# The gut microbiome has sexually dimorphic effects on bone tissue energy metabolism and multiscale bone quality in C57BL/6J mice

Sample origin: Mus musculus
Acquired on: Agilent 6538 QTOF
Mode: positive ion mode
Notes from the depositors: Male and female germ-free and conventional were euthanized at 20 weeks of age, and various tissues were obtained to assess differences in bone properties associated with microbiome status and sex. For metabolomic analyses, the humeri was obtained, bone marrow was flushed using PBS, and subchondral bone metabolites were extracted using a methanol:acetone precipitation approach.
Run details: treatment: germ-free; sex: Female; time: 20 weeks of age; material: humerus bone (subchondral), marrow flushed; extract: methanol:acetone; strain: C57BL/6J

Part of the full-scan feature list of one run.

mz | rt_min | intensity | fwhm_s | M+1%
552.801 | 3.43 | 1.5e4 | 14 | -
158.959 | 3.45 | 1.1e4 | 42 | -
105.951 | 3.48 | 6.5e4 | 72 | -
152.055 | 3.48 | 1.1e4 | 15 | -
467.182 | 3.50 | 1.7e4 | 11 | -
451.212 | 3.52 | 3.9e4 | 16 | -
452.210 | 3.52 | 8.9e3 | 12 | -
585.277 | 3.55 | 2.3e5 | 11 | 31
226.948 | 3.55 | 4.2e4 | 37 | -
242.922 | 3.55 | 2.0e4 | 26 | -
637.295 | 3.55 | 1.5e4 | 10 | -
564.349 | 3.55 | 1.5e4 | 8 | -
148.110 | 3.57 | 1.6e4 | 101 | -
592.383 | 3.57 | 1.2e4 | 10 | -
569.309 | 3.59 | 3.9e5 | 11 | 26
122.095 | 3.59 | 3.9e5 | 79 | -
136.110 | 3.59 | 7.3e4 | 89 | -
108.077 | 3.59 | 4.0e4 | 61 | 12
121.086 | 3.59 | 1.1e4 | 76 | -
120.101 | 3.61 | 3.0e4 | 50 | -
566.325 | 3.61 | 2.9e4 | 26 | 67
216.918 | 3.61 | 2.9e4 | 12 | -
588.343 | 3.61 | 1.5e4 | 25 | -
218.915 | 3.61 | 8.8e3 | 16 | -
206.890 | 3.64 | 9.6e3 | 14 | -
365.100 | 3.64 | 8.5e3 | 11 | -
104.104 | 3.70 | 5.9e6 | 50 | 5
162.145 | 3.75 | 8.2e3 | 15 | -
112.895 | 3.80 | 5.0e4 | 23 | -
114.891 | 3.80 | 2.8e4 | 22 | -
112.046 | 3.82 | 4.1e4 | 41 | -
282.043 | 3.82 | 2.6e4 | 20 | -
596.325 | 3.82 | 1.6e4 | 10 | -
588.841 | 3.82 | 1.0e4 | 25 | -
266.068 | 3.84 | 3.3e4 | 25 | 14
232.891 | 3.84 | 1.7e4 | 29 | -
613.337 | 3.86 | 1.5e5 | 11 | 30
206.170 | 3.86 | 7.0e4 | 11 | 13
248.866 | 3.86 | 8.3e3 | 19 | -
629.305 | 3.89 | 1.6e5 | 11 | 28
250.196 | 3.89 | 6.1e4 | 12 | 13
272.178 | 3.89 | 1.2e4 | 11 | -
318.157 | 3.89 | 9.4e3 | 10 | -
176.035 | 4.00 | 4.3e4 | 12 | -
192.010 | 4.00 | 3.9e4 | 11 | -
618.343 | 4.00 | 1.8e4 | 15 | 63
610.352 | 4.00 | 1.3e4 | 14 | -
626.324 | 4.00 | 8.5e3 | 12 | 77
132.075 | 4.02 | 1.0e5 | 15 | 6
136.045 | 4.05 | 1.8e4 | 12 | -
316.206 | 4.05 | 1.5e4 | 16 | -
154.056 | 4.05 | 1.2e4 | 15 | -
169.983 | 4.09 | 1.4e5 | 12 | -
657.363 | 4.09 | 8.1e4 | 10 | 34
185.958 | 4.09 | 7.2e4 | 15 | -
316.980 | 4.09 | 2.0e4 | 11 | -
332.953 | 4.09 | 1.8e4 | 11 | -
126.019 | 4.09 | 1.7e4 | 11 | -
148.000 | 4.09 | 1.7e4 | 11 | -
673.330 | 4.11 | 1.5e5 | 11 | 31
340.176 | 4.11 | 2.2e4 | 11 | 32
305.957 | 4.11 | 1.3e4 | 22 | -
321.928 | 4.11 | 1.2e4 | 25 | -
187.955 | 4.14 | 9.2e3 | 22 | -
680.433 | 4.14 | 8.4e3 | 10 | -
104.282 | 4.16 | 1.0e4 | 14 | -
120.097 | 4.20 | 1.6e4 | 25 | -
640.354 | 4.20 | 1.4e4 | 15 | 69
648.343 | 4.20 | 1.2e4 | 12 | 63
104.275 | 4.20 | 1.0e4 | 7 | -
150.123 | 4.23 | 2.6e4 | 95 | -
208.152 | 4.23 | 1.7e4 | 41 | -
242.922 | 4.25 | 1.7e4 | 16 | -
167.152 | 4.29 | 2.0e4 | 30 | -
102.127 | 4.32 | 3.5e5 | 34 | 7
258.896 | 4.32 | 1.3e4 | 12 | -
122.923 | 4.34 | 2.0e4 | 15 | -
337.902 | 4.34 | 9.2e3 | 19 | -
370.175 | 4.34 | 8.9e3 | 7 | -
717.353 | 4.36 | 9.6e4 | 11 | 37
201.928 | 4.36 | 4.2e4 | 25 | -
701.385 | 4.36 | 3.1e4 | 11 | 33
104.246 | 4.36 | 2.0e4 | 15 | -
362.189 | 4.36 | 1.7e4 | 11 | -
203.929 | 4.36 | 8.8e3 | 23 | -
724.459 | 4.36 | 8.4e3 | 7 | -
717.363 | 4.39 | 1.0e5 | 7 | 34
162.123 | 4.39 | 2.0e4 | 97 | -
104.275 | 4.39 | 1.9e4 | 7 | -
104.300 | 4.39 | 1.6e4 | 31 | -
670.356 | 4.39 | 1.4e4 | 12 | 62
662.366 | 4.39 | 8.8e3 | 12 | 75
250.196 | 4.41 | 1.4e5 | 5 | 14
206.170 | 4.41 | 1.1e5 | 7 | 10
100.109 | 4.41 | 1.0e5 | 45 | 9
162.109 | 4.41 | 3.4e4 | 8 | -
207.982 | 4.41 | 2.9e4 | 8 | -
104.236 | 4.41 | 2.5e4 | 19 | -
104.257 | 4.41 | 2.2e4 | 16 | -
132.075 | 4.43 | 4.0e5 | 7 | 6
132.099 | 4.43 | 1.1e5 | 7 | -
294.221 | 4.43 | 7.3e4 | 5 | -
192.010 | 4.43 | 7.0e4 | 8 | -
176.035 | 4.43 | 5.5e4 | 8 | -
188.065 | 4.43 | 3.8e4 | 7 | -
176.062 | 4.43 | 3.2e4 | 8 | -
222.164 | 4.43 | 2.9e4 | 7 | -
192.034 | 4.43 | 2.5e4 | 8 | -
316.206 | 4.43 | 2.0e4 | 5 | -
114.062 | 4.43 | 1.9e4 | 7 | -
208.007 | 4.43 | 1.5e4 | 8 | -
329.087 | 4.43 | 1.2e4 | 5 | -
339.003 | 4.43 | 1.1e4 | 10 | -
139.121 | 4.43 | 1.1e4 | 35 | -
288.174 | 4.45 | 9.4e4 | 5 | -
266.193 | 4.45 | 9.1e4 | 5 | -
304.147 | 4.45 | 4.5e4 | 5 | -
192.121 | 4.45 | 3.4e4 | 11 | -
338.247 | 4.45 | 2.9e4 | 5 | -
160.132 | 4.45 | 1.4e4 | 8 | -
146.056 | 4.45 | 9.4e3 | 8 | -
120.078 | 4.48 | 3.4e5 | 7 | 10
332.198 | 4.48 | 1.8e5 | 7 | 15
310.218 | 4.48 | 1.0e5 | 7 | 15
348.176 | 4.48 | 7.9e4 | 10 | 18
205.153 | 4.48 | 6.5e4 | 11 | -
103.053 | 4.48 | 5.9e4 | 7 | 14
176.159 | 4.48 | 2.6e4 | 7 | -
166.083 | 4.48 | 2.5e4 | 7 | -
107.045 | 4.48 | 1.5e4 | 8 | -
118.082 | 4.48 | 1.3e4 | 7 | -
131.046 | 4.48 | 1.1e4 | 5 | -
392.199 | 4.50 | 6.5e4 | 7 | -
354.244 | 4.50 | 4.4e4 | 8 | 19
165.050 | 4.50 | 3.4e4 | 8 | -
392.165 | 4.50 | 1.8e4 | 7 | -
182.075 | 4.50 | 1.6e4 | 8 | -
242.012 | 4.50 | 1.5e4 | 8 | -
398.270 | 4.50 | 1.3e4 | 8 | -
226.022 | 4.50 | 1.1e4 | 8 | -
146.077 | 4.50 | 1.0e4 | 5 | -
692.369 | 4.50 | 8.2e3 | 10 | -
376.221 | 4.52 | 4.6e4 | 7 | 17
436.224 | 4.52 | 2.1e4 | 7 | -
420.247 | 4.52 | 1.2e4 | 11 | -
453.164 | 4.54 | 1.1e4 | 14 | -
684.376 | 4.57 | 1.1e4 | 8 | 75
114.891 | 4.57 | 8.9e3 | 15 | -
112.895 | 4.59 | 1.8e4 | 14 | -
761.378 | 4.61 | 4.3e4 | 7 | 42
392.688 | 4.61 | 9.5e3 | 8 | -
384.196 | 4.64 | 4.6e4 | 10 | 36
745.408 | 4.64 | 4.0e4 | 10 | 41
136.045 | 4.66 | 4.7e4 | 10 | -
162.109 | 4.66 | 1.6e4 | 14 | -
132.075 | 4.68 | 3.2e5 | 7 | 6
170.028 | 4.68 | 6.8e4 | 8 | -
154.056 | 4.68 | 5.0e4 | 8 | -
229.149 | 4.68 | 2.2e4 | 19 | -
310.218 | 4.70 | 3.9e4 | 7 | -
203.135 | 4.70 | 1.0e4 | 7 | -
120.078 | 4.73 | 3.0e5 | 10 | -
123.042 | 4.73 | 4.2e4 | 10 | -
776.548 | 4.73 | 3.8e4 | 7 | 48
119.048 | 4.73 | 2.0e4 | 10 | -
107.045 | 4.73 | 1.5e4 | 8 | -
226.043 | 4.73 | 1.5e4 | 8 | -
147.041 | 4.73 | 1.2e4 | 8 | -
210.048 | 4.73 | 1.2e4 | 10 | -
118.082 | 4.73 | 1.1e4 | 8 | -
798.527 | 4.73 | 1.1e4 | 8 | -
338.209 | 4.73 | 9.2e3 | 7 | -
136.074 | 4.75 | 8.6e4 | 10 | 8
748.516 | 4.75 | 6.0e4 | 7 | 45
774.534 | 4.75 | 1.8e4 | 10 | -
770.503 | 4.75 | 1.5e4 | 8 | 59
137.106 | 4.75 | 1.2e4 | 138 | -
772.512 | 4.75 | 9.0e3 | 14 | -
172.130 | 4.77 | 1.3e5 | 10 | 10
376.187 | 4.77 | 1.2e5 | 15 | 17
724.516 | 4.77 | 4.0e4 | 11 | 49
752.547 | 4.77 | 3.1e4 | 11 | 48
354.244 | 4.77 | 2.7e4 | 8 | -
354.204 | 4.77 | 1.5e4 | 10 | -
746.501 | 4.77 | 1.4e4 | 10 | -
392.165 | 4.77 | 1.1e4 | 11 | -
347.287 | 4.77 | 9.5e3 | 8 | -
698.404 | 4.77 | 9.4e3 | 7 | 61
129.098 | 4.77 | 8.7e3 | 5 | -
792.543 | 4.79 | 2.0e5 | 8 | 46
814.527 | 4.79 | 6.0e4 | 10 | 44
790.527 | 4.79 | 3.4e4 | 11 | -
387.277 | 4.79 | 2.8e4 | 8 | -
750.535 | 4.79 | 2.2e4 | 14 | 44
398.270 | 4.79 | 2.0e4 | 11 | -
836.509 | 4.79 | 1.8e4 | 8 | 45
830.495 | 4.79 | 1.5e4 | 8 | -
778.565 | 4.79 | 1.1e4 | 12 | 50
356.223 | 4.79 | 9.9e3 | 11 | -
764.510 | 4.82 | 6.8e4 | 7 | 48
365.293 | 4.82 | 6.4e4 | 10 | 22
768.544 | 4.82 | 6.3e4 | 10 | 45
786.494 | 4.82 | 2.4e4 | 12 | 48
788.505 | 4.82 | 1.3e4 | 12 | -
812.503 | 4.82 | 1.2e4 | 7 | 58
796.572 | 4.82 | 1.1e4 | 10 | -
174.143 | 4.84 | 2.1e4 | 22 | -
485.351 | 4.84 | 1.3e4 | 11 | -
406.214 | 4.86 | 6.7e4 | 8 | 39
702.536 | 4.86 | 1.7e4 | 8 | -
805.411 | 4.86 | 1.4e4 | 10 | -
442.295 | 4.86 | 1.4e4 | 8 | -
726.530 | 4.86 | 1.2e4 | 12 | -
192.020 | 4.86 | 1.0e4 | 18 | -
754.561 | 4.86 | 9.2e3 | 12 | -
128.140 | 4.86 | 8.2e3 | 23 | -
789.433 | 4.89 | 3.0e4 | 10 | 40
214.003 | 4.89 | 2.2e4 | 18 | -
229.976 | 4.89 | 9.2e3 | 14 | -
158.114 | 4.89 | 8.7e3 | 11 | -
744.545 | 4.91 | 2.9e4 | 8 | 41
746.558 | 4.91 | 1.7e4 | 10 | -
102.053 | 4.91 | 1.5e4 | 15 | -
716.515 | 4.91 | 8.9e3 | 7 | -
718.528 | 4.93 | 1.3e4 | 8 | 42
166.128 | 4.95 | 9.9e3 | 98 | -
164.024 | 4.98 | 3.7e4 | 14 | -
179.997 | 4.98 | 1.6e4 | 11 | -
124.082 | 5.00 | 1.5e6 | 16 | 8
138.101 | 5.00 | 1.1e5 | 26 | 10
357.209 | 5.00 | 1.0e4 | 11 | -
152.115 | 5.02 | 1.3e4 | 101 | -
122.068 | 5.02 | 1.0e4 | 19 | -
112.895 | 5.09 | 9.8e3 | 34 | -
428.227 | 5.11 | 4.8e4 | 8 | 41
833.464 | 5.11 | 2.5e4 | 8 | 38
150.012 | 5.11 | 1.8e4 | 18 | -
849.435 | 5.11 | 1.0e4 | 8 | 46
436.209 | 5.13 | 1.2e4 | 8 | -
836.529 | 5.20 | 1.8e4 | 20 | 52
205.063 | 5.20 | 8.1e3 | 56 | -
116.069 | 5.23 | 7.4e4 | 14 | 7
160.031 | 5.23 | 4.6e4 | 12 | 7
154.021 | 5.23 | 1.3e4 | 8 | -
176.007 | 5.23 | 9.9e3 | 15 | -
343.287 | 5.25 | 1.3e4 | 8 | -
365.273 | 5.25 | 9.0e3 | 11 | -
343.294 | 5.27 | 1.1e4 | 12 | -
194.112 | 5.27 | 9.7e3 | 14 | -
381.243 | 5.27 | 9.6e3 | 10 | -
164.925 | 5.32 | 1.0e4 | 65 | -
812.533 | 5.34 | 8.7e3 | 26 | -
450.237 | 5.36 | 4.2e4 | 10 | 44
877.485 | 5.36 | 1.4e4 | 10 | 45
458.228 | 5.36 | 1.2e4 | 8 | 58
158.114 | 5.43 | 5.1e4 | 15 | 11
207.010 | 5.43 | 1.1e4 | 18 | -
130.048 | 5.45 | 1.7e4 | 22 | -
144.099 | 5.48 | 7.2e4 | 15 | 7
191.038 | 5.48 | 4.0e4 | 22 | 10
466.326 | 5.54 | 1.6e4 | 14 | 28
156.039 | 5.57 | 2.4e4 | 18 | -
464.308 | 5.59 | 1.6e4 | 14 | 29
385.267 | 5.59 | 1.3e4 | 11 | -
921.509 | 5.59 | 1.1e4 | 8 | 46
570.247 | 5.59 | 1.1e4 | 14 | 40
480.239 | 5.59 | 1.1e4 | 7 | -
549.274 | 5.59 | 1.0e4 | 14 | 40
118.082 | 5.61 | 4.4e5 | 15 | 6
526.290 | 5.61 | 1.2e5 | 11 | 33
138.101 | 5.61 | 8.1e4 | 19 | -
472.247 | 5.61 | 4.7e4 | 8 | 42
140.066 | 5.61 | 4.5e4 | 14 | 10
438.289 | 5.61 | 4.2e4 | 14 | 27
548.264 | 5.61 | 2.9e4 | 16 | -
257.141 | 5.61 | 1.5e4 | 10 | -
460.270 | 5.61 | 1.1e4 | 14 | 45
526.282 | 5.63 | 1.2e5 | 14 | 32
502.284 | 5.63 | 3.1e4 | 12 | 29
524.265 | 5.63 | 8.4e3 | 16 | -
482.314 | 5.73 | 9.1e4 | 14 | 27
480.300 | 5.73 | 2.5e4 | 12 | 27
504.297 | 5.73 | 2.0e4 | 14 | 27
454.283 | 5.75 | 3.4e4 | 15 | 29
909.534 | 5.77 | 1.3e4 | 15 | 52
627.526 | 5.77 | 1.2e4 | 16 | 48
476.269 | 5.77 | 1.1e4 | 12 | -
471.122 | 5.82 | 1.5e4 | 16 | -
494.264 | 5.84 | 4.5e4 | 8 | 47
449.146 | 5.84 | 1.8e4 | 19 | -
511.098 | 5.84 | 1.1e4 | 19 | -
502.253 | 5.84 | 1.1e4 | 7 | -
138.101 | 5.86 | 8.7e4 | 33 | -
495.123 | 5.86 | 6.3e4 | 19 | 22
395.097 | 5.86 | 1.6e4 | 18 | -
553.079 | 5.86 | 1.4e4 | 18 | -
878.557 | 5.88 | 2.1e4 | 8 | 56
489.113 | 5.88 | 2.0e4 | 18 | 19
923.294 | 5.88 | 1.8e4 | 14 | 40
901.308 | 5.88 | 1.4e4 | 14 | 43
451.160 | 5.91 | 2.6e5 | 19 | -
473.140 | 5.91 | 2.5e5 | 19 | 19
452.158 | 5.91 | 5.6e4 | 20 | 20
945.277 | 5.91 | 8.8e3 | 12 | 46
548.101 | 5.91 | 8.2e3 | 16 | -
124.082 | 5.93 | 1.2e6 | 44 | -
524.249 | 5.93 | 1.2e4 | 10 | -
496.215 | 5.95 | 2.9e4 | 14 | 24
790.566 | 5.95 | 2.3e4 | 8 | 48
854.560 | 5.95 | 1.5e4 | 10 | 50
834.589 | 5.97 | 4.2e5 | 8 | 54
856.574 | 5.97 | 7.1e4 | 8 | 47
852.538 | 5.97 | 1.2e4 | 8 | -
914.527 | 5.97 | 9.4e3 | 8 | -
872.547 | 5.97 | 8.2e3 | 7 | -
830.555 | 6.00 | 8.7e4 | 8 | 44
832.571 | 6.00 | 8.3e4 | 10 | 50
506.353 | 6.00 | 1.3e4 | 16 | -
820.573 | 6.00 | 1.0e4 | 10 | -
766.569 | 6.00 | 9.3e3 | 8 | -
806.556 | 6.02 | 8.2e5 | 8 | 51
810.591 | 6.02 | 2.0e5 | 8 | 48
828.542 | 6.02 | 1.3e5 | 8 | 48
792.582 | 6.02 | 1.9e4 | 8 | 51
844.517 | 6.02 | 1.5e4 | 8 | 44
886.502 | 6.02 | 1.2e4 | 8 | -
1256.709 | 6.02 | 9.6e3 | 5 | -
782.559 | 6.04 | 3.0e5 | 11 | 47
804.542 | 6.04 | 5.9e4 | 8 | 48
796.611 | 6.04 | 1.1e4 | 8 | -
516.277 | 6.07 | 5.4e4 | 8 | 48
768.583 | 6.07 | 2.6e4 | 11 | 45
786.592 | 6.09 | 2.1e5 | 8 | 49
788.602 | 6.09 | 1.2e5 | 7 | 41
784.574 | 6.09 | 9.5e4 | 10 | 40
772.609 | 6.11 | 1.2e4 | 7 | -
774.592 | 6.11 | 9.7e3 | 7 | -
760.572 | 6.13 | 5.5e5 | 7 | 44
758.560 | 6.13 | 3.4e5 | 7 | 45
780.546 | 6.13 | 6.2e4 | 10 | 54
840.516 | 6.13 | 1.1e4 | 7 | 70
798.527 | 6.13 | 9.9e3 | 5 | -
504.336 | 6.13 | 8.7e3 | 7 | -
732.542 | 6.16 | 7.0e4 | 10 | 43
746.596 | 6.16 | 5.9e4 | 8 | 44
478.320 | 6.16 | 3.6e4 | 15 | 28
744.582 | 6.16 | 2.6e4 | 7 | 48
754.523 | 6.16 | 1.6e4 | 7 | -
718.565 | 6.16 | 9.0e3 | 10 | -
734.557 | 6.18 | 4.7e5 | 5 | 44
756.540 | 6.18 | 9.9e4 | 8 | 44
814.497 | 6.18 | 9.2e3 | 5 | -
720.580 | 6.20 | 5.3e4 | 7 | -
706.534 | 6.20 | 3.9e4 | 10 | 49
742.562 | 6.20 | 1.1e4 | 7 | -
728.509 | 6.20 | 1.0e4 | 5 | -
174.143 | 6.22 | 2.0e4 | 10 | -
256.127 | 6.22 | 8.9e3 | 5 | -
570.272 | 6.25 | 1.0e4 | 25 | -
538.285 | 6.29 | 4.3e4 | 10 | 18
546.279 | 6.29 | 1.0e4 | 10 | -
135.923 | 6.29 | 9.1e3 | 68 | -
538.293 | 6.32 | 3.3e4 | 12 | 71
526.306 | 6.34 | 1.0e4 | 25 | 37
853.572 | 6.34 | 9.1e3 | 5 | 43
100.953 | 6.38 | 4.6e4 | 132 | -
164.925 | 6.38 | 9.4e3 | 31 | -
111.940 | 6.41 | 9.3e3 | 23 | -
560.300 | 6.50 | 3.5e4 | 7 | 55
133.928 | 6.52 | 1.6e4 | 50 | -
813.673 | 6.57 | 1.3e5 | 7 | 52
815.688 | 6.57 | 6.2e4 | 7 | 43
835.654 | 6.57 | 3.7e4 | 8 | 55
435.302 | 6.57 | 1.7e4 | 7 | 58
398.332 | 6.57 | 1.4e4 | 10 | -
434.301 | 6.57 | 1.3e4 | 10 | 52
418.324 | 6.57 | 9.3e3 | 7 | 43
399.339 | 6.57 | 8.9e3 | 12 | -
398.839 | 6.57 | 8.5e3 | 7 | -
811.661 | 6.59 | 5.0e4 | 8 | 51
833.645 | 6.59 | 1.6e4 | 7 | 56
801.674 | 6.59 | 1.3e4 | 8 | 57
436.304 | 6.59 | 8.8e3 | 8 | 53
787.655 | 6.61 | 5.8e4 | 10 | 54
809.641 | 6.61 | 1.9e4 | 8 | 47
385.328 | 6.61 | 1.2e4 | 5 | -
759.633 | 6.63 | 3.2e4 | 10 | 51
781.615 | 6.63 | 9.6e3 | 8 | 55
731.601 | 6.68 | 9.1e4 | 7 | 45
753.577 | 6.68 | 2.9e4 | 7 | 49
357.294 | 6.68 | 1.1e4 | 7 | -
703.569 | 6.70 | 2.6e5 | 7 | 41
725.546 | 6.70 | 7.6e4 | 7 | 44
343.281 | 6.70 | 3.1e4 | 7 | 38
184.070 | 6.70 | 2.5e4 | 14 | -
582.319 | 6.70 | 2.2e4 | 8 | 77
264.262 | 6.70 | 1.3e4 | 12 | -
370.241 | 6.70 | 1.1e4 | 7 | -
380.246 | 6.72 | 1.5e4 | 5 | 45
126.961 | 6.77 | 1.3e4 | 114 | -
